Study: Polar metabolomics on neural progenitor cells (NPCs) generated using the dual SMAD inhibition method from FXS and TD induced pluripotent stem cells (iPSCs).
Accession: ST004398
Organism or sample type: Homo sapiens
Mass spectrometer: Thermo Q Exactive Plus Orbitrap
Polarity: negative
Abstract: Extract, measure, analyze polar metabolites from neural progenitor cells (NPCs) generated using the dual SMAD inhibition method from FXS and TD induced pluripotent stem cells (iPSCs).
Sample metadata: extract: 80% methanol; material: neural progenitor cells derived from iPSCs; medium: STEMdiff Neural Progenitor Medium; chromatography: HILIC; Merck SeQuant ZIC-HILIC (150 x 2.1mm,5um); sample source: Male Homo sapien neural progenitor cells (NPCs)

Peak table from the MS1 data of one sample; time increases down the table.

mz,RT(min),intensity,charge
194.056,7.97,1.7e5,-
254.015,7.97,1.6e5,-
224.065,7.97,1.5e5,-
71.012,8.00,7.8e5,-
198.038,8.00,3.8e5,-
329.108,8.00,3.5e5,1
433.160,8.00,2.9e5,1
234.015,8.00,1.6e5,-
113.023,8.02,1.1e6,-
72.992,8.02,3.3e5,-
137.054,8.02,2.2e5,-
168.077,8.02,2.1e5,-
328.117,8.02,1.7e5,-
140.034,8.02,1.5e5,-
103.039,8.02,1.5e5,-
363.110,8.02,9.7e5,-
237.055,8.02,4.2e5,1
375.102,8.02,3.3e5,1
279.034,8.02,2.9e5,-
547.169,8.02,1.8e5,1
191.019,8.04,1.3e6,-
185.046,8.04,3.9e5,-
213.078,8.04,3.2e5,-
108.044,8.04,2.4e5,-
103.998,8.04,2.2e5,-
382.551,8.04,2.2e5,2
192.077,8.04,2.1e5,-
206.068,8.04,1.9e5,-
294.029,8.04,1.6e5,-
96.044,8.04,1.5e5,-
125.071,8.04,1.5e5,-
187.098,8.04,1.5e5,-
139.061,8.04,1.4e5,-
280.030,8.07,1.2e6,-
107.049,8.07,3.4e5,-
242.991,8.07,2.5e5,-
215.068,8.07,2.1e5,-
112.076,8.07,2.0e5,-
484.179,8.07,1.8e5,-
402.165,8.07,1.8e5,-
398.076,8.07,1.7e5,-
177.053,8.07,1.7e5,-
368.084,8.07,3.2e5,1
344.108,8.07,3.1e5,-
293.027,8.07,2.6e5,-
358.008,8.09,7.9e5,1
156.066,8.09,3.6e5,-
187.072,8.09,3.5e5,-
176.049,8.09,3.3e5,-
203.020,8.09,2.9e5,-
158.038,8.09,2.2e5,-
357.011,8.09,1.9e5,-
288.076,8.09,1.1e6,-
262.051,8.09,4.1e5,-
231.098,8.11,1.1e6,1
352.089,8.11,6.1e5,-
170.996,8.11,2.3e5,-
281.978,8.11,1.8e5,-
308.092,8.12,2.1e5,-
131.045,8.14,5.2e5,-
319.027,8.14,5.0e5,1
239.014,8.14,4.8e5,-
236.023,8.14,4.1e5,-
110.007,8.14,2.5e5,-
333.111,8.14,1.6e5,-
241.012,8.14,5.0e5,1
362.078,8.14,4.6e5,-
457.168,8.14,2.8e5,1
407.065,8.14,1.7e5,-
145.056,8.16,1.3e6,-
771.123,8.16,4.7e5,1
150.022,8.16,3.9e5,-
145.004,8.16,3.4e5,-
793.104,8.16,3.3e5,-
123.901,8.16,3.2e5,-
662.604,8.16,2.9e5,-
174.012,8.16,2.6e5,-
365.135,8.16,2.3e5,-
255.009,8.16,1.8e5,-
432.129,8.16,1.8e5,-
300.121,8.16,1.7e5,-
127.014,8.16,1.7e5,-
143.045,8.16,1.6e5,-
291.131,8.18,1.1e6,1
282.029,8.18,8.9e5,-
147.029,8.18,5.7e5,-
234.991,8.18,3.1e5,-
116.006,8.18,2.7e5,-
360.074,8.18,2.5e5,-
144.215,8.18,2.4e5,-
145.914,8.18,2.3e5,-
292.038,8.18,2.1e5,-
73.568,8.18,2.0e5,-
338.093,8.18,2.0e5,1
115.029,8.18,1.4e5,-
300.040,8.21,8.9e5,1
253.002,8.21,7.1e5,-
135.029,8.21,5.6e5,-
165.018,8.21,4.7e5,-
79.956,8.21,3.2e5,-
259.057,8.21,2.9e5,-
787.117,8.21,2.8e5,-
808.172,8.21,2.5e5,-
91.021,8.21,2.5e5,-
329.080,8.21,2.5e5,-
212.075,8.21,1.9e5,-
176.154,8.21,1.7e5,-
374.041,8.21,1.4e5,-
74.023,8.23,1.2e6,-
167.043,8.23,1.2e6,-
101.071,8.23,9.2e5,-
351.057,8.23,8.8e5,1
129.038,8.23,6.7e5,-
314.117,8.23,3.8e5,-
422.121,8.23,3.8e5,-
542.059,8.23,3.7e5,-
112.987,8.23,3.6e5,-
99.055,8.23,3.0e5,-
444.115,8.23,3.0e5,-
271.004,8.23,2.8e5,-
830.154,8.23,2.5e5,-
236.078,8.23,2.4e5,-
214.035,8.23,2.0e5,-
124.987,8.23,2.0e5,-
275.089,8.23,1.9e5,-
438.098,8.23,1.4e5,-
257.078,8.24,8.0e5,-
357.027,8.24,2.0e5,-
337.089,8.25,1.2e6,-
80.964,8.25,7.3e5,-
189.003,8.25,6.7e5,-
292.059,8.25,6.6e5,1
145.045,8.25,6.0e5,-
375.038,8.25,5.1e5,1
459.170,8.25,4.0e5,-
84.044,8.25,3.8e5,-
365.036,8.25,2.6e5,-
84.019,8.25,2.1e5,-
164.071,8.25,1.9e5,-
274.105,8.25,1.8e5,-
329.088,8.25,1.8e5,-
376.102,8.25,1.7e5,-
336.105,8.25,1.5e5,-
590.172,8.25,1.5e5,1
96.044,8.25,1.4e5,-
278.002,8.26,2.0e5,-
371.083,8.26,1.6e5,-
378.073,8.26,1.5e5,-
145.067,8.28,1.0e6,-
278.999,8.28,8.4e5,-
356.976,8.28,6.6e5,1
379.069,8.28,5.7e5,1
115.014,8.28,5.3e5,-
145.069,8.28,3.6e5,-
97.003,8.28,2.9e5,-
118.003,8.28,2.8e5,-
343.076,8.28,2.7e5,1
172.051,8.28,2.7e5,-
355.980,8.28,2.7e5,-
215.093,8.28,2.6e5,-
94.037,8.28,2.3e5,-
76.987,8.28,2.0e5,-
266.088,8.28,1.8e5,-
125.071,8.28,1.5e5,-
466.124,8.28,4.2e5,1
175.033,8.30,6.8e5,-
143.035,8.30,3.1e5,-
220.084,8.30,2.2e5,-
180.041,8.30,1.6e5,-
239.069,8.30,1.6e5,-
481.165,8.31,2.7e5,1
450.129,8.31,2.2e5,1
299.098,8.33,9.5e5,1
487.179,8.33,9.0e5,1
147.029,8.33,3.1e5,-
323.073,8.33,1.9e5,-
445.154,8.33,1.5e5,1
305.063,8.33,2.6e5,-
353.073,8.33,1.5e5,-
377.086,8.33,1.4e5,-
138.066,8.35,9.9e5,-
341.109,8.35,6.0e5,1
117.019,8.35,5.5e5,-
135.030,8.35,4.5e5,-
213.078,8.35,3.0e5,-
299.025,8.35,2.4e5,-
135.038,8.35,2.1e5,-
164.065,8.35,1.9e5,-
151.070,8.35,1.8e5,-
182.963,8.35,1.5e5,-
136.014,8.35,1.5e5,-
192.041,8.35,1.4e5,-
263.105,8.35,1.4e5,-
473.163,8.35,2.0e5,1
144.066,8.37,8.9e5,-
265.019,8.37,6.9e5,-
170.045,8.37,6.3e5,-
431.091,8.37,6.3e5,1
496.110,8.37,2.7e5,-
364.089,8.37,2.1e5,-
117.054,8.37,1.7e5,-
337.078,8.37,1.6e5,-
377.002,8.38,2.8e5,-
474.115,8.38,1.9e5,1
412.032,8.38,1.9e5,-
264.023,8.38,1.6e5,-
102.055,8.40,4.7e5,-
302.100,8.40,2.8e5,1
471.106,8.40,2.4e5,-
344.032,8.40,2.1e5,-
172.957,8.40,2.0e5,-
100.984,8.42,2.6e5,-
324.093,8.42,1.7e5,-
657.124,8.45,5.0e5,-
488.028,8.45,5.0e5,1
410.051,8.45,3.2e5,-
306.037,8.45,1.7e5,-
204.051,8.47,1.2e6,-
89.013,8.47,6.2e5,-
117.019,8.47,6.2e5,-
162.030,8.47,3.9e5,-
243.062,8.47,3.9e5,-
115.029,8.47,3.4e5,-
172.070,8.47,3.1e5,-
361.119,8.47,2.8e5,-
651.114,8.47,2.6e5,-
180.041,8.47,2.5e5,-
99.055,8.47,2.4e5,-
107.060,8.47,2.3e5,-
179.093,8.47,1.9e5,-
328.047,8.47,1.8e5,-
126.055,8.47,1.7e5,-
214.109,8.47,1.6e5,-
139.061,8.47,1.5e5,-
391.095,8.47,2.1e5,-
188.093,8.49,2.8e5,-
153.066,8.49,2.5e5,-
106.036,8.49,2.4e5,-
125.071,8.49,2.1e5,-
74.992,8.49,1.9e5,-
199.098,8.49,1.5e5,-
305.045,8.49,2.2e5,-
82.040,8.51,1.4e6,-
86.023,8.51,1.2e6,-
288.066,8.51,8.1e5,1
152.046,8.51,7.7e5,-
117.019,8.51,6.4e5,-
178.061,8.51,5.5e5,-
304.061,8.51,5.3e5,-
115.014,8.51,5.0e5,-
104.024,8.51,4.7e5,-
76.519,8.51,4.5e5,-
132.019,8.51,4.3e5,-
76.003,8.51,3.4e5,-
79.029,8.51,3.4e5,-
220.084,8.51,3.3e5,-
143.045,8.51,3.2e5,-
97.003,8.51,3.0e5,-
147.055,8.51,3.0e5,-
149.054,8.51,2.9e5,-
84.019,8.51,2.8e5,-
126.030,8.51,2.8e5,-
141.066,8.51,2.8e5,-
153.030,8.51,2.8e5,-
187.073,8.51,2.6e5,-
192.077,8.51,2.5e5,-
132.038,8.51,2.4e5,-
160.006,8.51,2.4e5,-
129.029,8.51,2.3e5,-
139.014,8.51,2.3e5,-
156.041,8.51,2.2e5,-
303.491,8.51,2.2e5,-
152.082,8.51,2.1e5,-
168.077,8.51,2.1e5,-
93.044,8.51,2.1e5,-
92.013,8.51,1.9e5,-
137.071,8.51,1.9e5,-
228.099,8.51,1.9e5,-
308.696,8.51,1.9e5,-
167.057,8.51,1.8e5,-
126.018,8.51,1.7e5,-
160.070,8.51,1.7e5,-
177.033,8.51,1.6e5,-
149.071,8.51,1.5e5,-
185.111,8.51,1.5e5,-
338.067,8.54,1.2e6,1
254.078,8.54,4.0e5,-
193.035,8.54,2.7e5,-
108.032,8.54,2.5e5,-
210.088,8.54,2.2e5,-
119.035,8.54,2.1e5,-
124.047,8.54,2.0e5,-
234.099,8.54,1.7e5,-
167.996,8.54,1.6e5,-
136.014,8.54,1.5e5,-
459.087,8.54,3.6e5,-
354.061,8.54,3.5e5,-
279.100,8.54,1.6e5,-
295.094,8.54,1.5e5,-
306.091,8.56,1.1e6,-
135.030,8.56,5.4e5,-
147.042,8.56,4.6e5,-
382.100,8.56,3.3e5,-
91.021,8.56,2.9e5,-
306.111,8.56,2.7e5,-
264.109,8.56,2.1e5,-
497.095,8.56,1.8e5,-
149.082,8.56,1.5e5,-
259.095,8.56,1.8e5,-
488.163,8.56,1.5e5,-
242.105,8.58,4.5e5,-
258.100,8.58,2.9e5,-
227.068,8.58,2.7e5,-
180.077,8.58,2.7e5,-
231.088,8.58,2.6e5,-
270.111,8.58,2.3e5,-
294.111,8.58,2.3e5,-
153.997,8.58,2.3e5,-
242.068,8.58,2.3e5,-
475.099,8.58,2.3e5,-
226.084,8.58,2.3e5,-
164.071,8.58,2.3e5,-
143.070,8.58,2.2e5,-
238.084,8.58,2.2e5,-
122.024,8.58,2.1e5,-
248.079,8.58,2.0e5,-
296.126,8.58,2.0e5,-
265.084,8.58,1.8e5,-
227.093,8.58,1.7e5,-
285.111,8.58,1.7e5,-
245.079,8.58,1.7e5,-
250.085,8.58,1.6e5,-
245.115,8.58,1.6e5,-
229.073,8.58,1.6e5,-
300.121,8.58,1.4e5,-
378.098,8.59,1.9e5,-
337.063,8.59,1.7e5,-
78.958,8.61,1.2e6,-
521.133,8.61,1.0e6,1
168.027,8.61,9.6e5,-
383.084,8.61,3.3e5,-
315.069,8.61,3.0e5,1
543.115,8.61,2.4e5,1
331.055,8.61,1.7e5,-
529.119,8.61,2.0e5,1
511.125,8.61,1.9e5,-
147.042,8.63,8.4e5,-
177.040,8.63,6.6e5,-
110.984,8.63,2.4e5,-
146.906,8.63,2.1e5,-
99.055,8.63,1.7e5,-
280.095,8.63,1.6e5,-
307.115,8.63,1.4e5,-
126.018,8.63,1.4e5,-
343.076,8.65,4.6e5,1
175.160,8.65,4.0e5,-
172.929,8.65,4.0e5,-
145.989,8.65,3.6e5,-
489.143,8.65,3.1e5,1
116.045,8.65,3.1e5,-
316.085,8.65,1.9e5,-
468.130,8.65,1.9e5,-
84.044,8.65,1.5e5,-
299.113,8.65,1.5e5,-
329.112,8.66,1.3e6,1
87.044,8.68,5.1e5,-
397.115,8.68,4.0e5,1
357.107,8.68,2.7e5,-
186.025,8.68,2.5e5,-
96.992,8.68,2.4e5,-
171.102,8.68,2.3e5,-
129.030,8.68,1.6e5,-
71.012,8.70,2.4e5,-
371.071,8.70,2.4e5,1
185.111,8.70,1.8e5,-
192.066,8.70,1.5e5,-
174.017,8.72,8.5e5,-
167.035,8.72,1.8e5,-
234.099,8.72,1.6e5,-
238.084,8.72,1.6e5,-
95.960,8.75,1.4e6,-
152.011,8.75,1.3e6,-
168.042,8.75,8.8e5,-
174.051,8.75,7.5e5,-
134.046,8.75,6.2e5,-
228.064,8.75,5.6e5,-
427.125,8.75,2.2e5,-
196.022,8.75,2.1e5,-
243.075,8.75,2.1e5,-
249.055,8.75,1.8e5,-
98.973,8.75,1.7e5,-
280.036,8.77,7.4e5,1
107.049,8.77,3.8e5,-
174.112,8.79,3.7e5,-
115.029,8.79,1.5e5,-
329.060,8.80,2.1e5,1
132.034,8.82,3.3e5,-
315.096,8.82,2.3e5,1
343.091,8.82,1.8e5,1
124.014,8.82,1.5e5,-
